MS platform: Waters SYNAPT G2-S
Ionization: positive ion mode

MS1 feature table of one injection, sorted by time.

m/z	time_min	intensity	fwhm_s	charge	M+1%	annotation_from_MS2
621.2981	11.72	3.9e3	42	-	-
581.3067	11.78	2.9e3	43	1	33
839.8554	11.86	1.1e4	17	-	-
423.1397	11.86	4.2e3	16	-	-
843.6506	11.86	2.6e3	16	-	-
345.2028	11.86	2.5e3	24	-	-
475.1380	11.92	3.9e4	50	1	34
839.4578	11.92	1.6e4	21	-	-
839.6568	11.92	1.6e4	21	-	-
839.2554	11.92	1.5e4	17	-	-
491.1118	11.92	1.0e4	43	1	34
350.2529	11.92	1.0e4	26	-	-
839.0534	11.92	5.7e3	21	-	-
843.8478	11.92	2.6e3	29	-	-
563.2951	11.92	2.5e3	43	-	-
518.3214	11.92	2.1e3	29	-	-
839.8640	11.98	4.8e3	38	-	-
293.1714	11.98	3.4e3	21	-	-
100.9573	11.98	2.8e3	104	-	-
822.5521	11.98	2.1e3	26	-	-
393.3073	12.06	7.5e4	14	-	-
268.2630	12.06	4.6e4	21	1	18
822.5270	12.06	3.7e3	21	-	-
301.0743	12.06	2.6e3	72	-	-
258.2788	12.12	2.4e5	12	-	-
304.2993	12.12	1.2e5	17	-	-
316.3205	12.12	3.6e4	14	-	-
139.9880	12.12	3.8e3	114	-	-
337.2342	12.12	2.5e3	38	-	-
235.1678	12.12	2.4e3	33	-	-
307.1870	12.21	2.7e4	17	-	-
245.1508	12.21	3.3e3	33	-	-
187.1481	12.21	2.7e3	29	-	-
464.2800	12.21	2.3e3	67	-	-
212.9700	12.27	1.5e4	42	-	-
315.0525	12.27	8.9e3	42	-	-
253.9962	12.27	7.7e3	38	-	-
194.9594	12.27	4.8e3	42	-	-
196.9751	12.27	4.2e3	42	-	-
209.1534	12.27	3.4e3	38	-	-
325.1985	12.27	3.3e3	21	-	-
259.1667	12.27	3.1e3	17	-	-
273.0057	12.27	2.6e3	47	-	-
549.2961	12.27	2.2e3	85	-	-
140.0686	12.27	2.1e3	76	-	-
354.2848	12.35	7.6e3	17	-	-
645.3308	12.35	3.2e3	75	1	39
118.0866	12.41	3.3e3	114	-	-
249.1832	12.41	2.9e3	47	-	-
549.3025	12.41	2.7e3	68	-	-
305.2072	12.41	2.3e3	21	-	-
332.3304	12.47	4.8e4	16	-	-
527.3149	12.47	5.2e3	85	-	-
321.2036	12.47	2.5e3	16	-	-
821.5409	12.47	2.3e3	33	-	-
284.3309	12.55	2.2e6	14	1	18
544.3363	12.55	7.5e3	17	-	-
286.3099	12.55	4.1e3	29	-	-
520.3376	12.55	3.6e3	12	-	-
601.3328	12.55	2.6e3	50	1	32
623.3143	12.61	1.6e5	50	1	27	C27H53NaO12P+
645.2960	12.61	2.0e4	54	1	29
657.2513	12.61	9.3e3	47	1	31
413.1345	12.61	8.5e3	47	1	32
421.2698	12.61	7.5e3	59	1	26
465.2342	12.61	2.9e3	68	-	-
771.5107	12.61	2.6e3	75	-	-
637.3956	12.61	2.1e3	22	-	-
390.9915	12.61	2.1e3	47	-	-
341.3042	12.70	2.2e5	55	1	20
583.3219	12.70	1.5e5	45	1	26	C27H52O11P+
565.3116	12.70	1.1e5	50	1	28
357.1691	12.70	4.5e4	38	1	30
397.1612	12.70	4.5e4	52	1	31
239.0914	12.70	2.7e4	34	1	20
339.1585	12.70	2.0e4	47	1	29
639.2860	12.70	1.5e4	59	1	30
237.0759	12.70	1.3e4	34	1	23
195.0290	12.70	1.2e4	29	1	18
179.0344	12.70	1.2e4	26	1	18
153.0037	12.70	1.1e4	38	1	11
548.2935	12.70	7.9e3	88	-	-
134.9931	12.70	7.7e3	34	-	-
621.4249	12.70	5.8e3	22	1	38
221.0811	12.70	5.1e3	38	1	17
834.5992	12.70	3.7e3	34	-	-
443.2510	12.70	3.5e3	59	1	30
251.0913	12.70	3.4e3	29	-	-
167.0192	12.70	3.4e3	38	-	-
118.9985	12.70	2.5e3	29	-	-
263.1981	12.70	2.4e3	17	-	-
255.0862	12.70	2.4e3	38	-	-
255.0653	12.70	2.2e3	29	-	-
526.3114	12.76	1.9e4	80	-	-
335.2182	12.76	7.1e3	17	-	-
137.0088	12.76	5.4e3	29	-	-
119.0860	12.76	4.6e3	59	-	-
371.1845	12.76	4.5e3	34	-	-
640.2870	12.76	4.4e3	55	1	42
197.0446	12.76	3.9e3	26	-	-
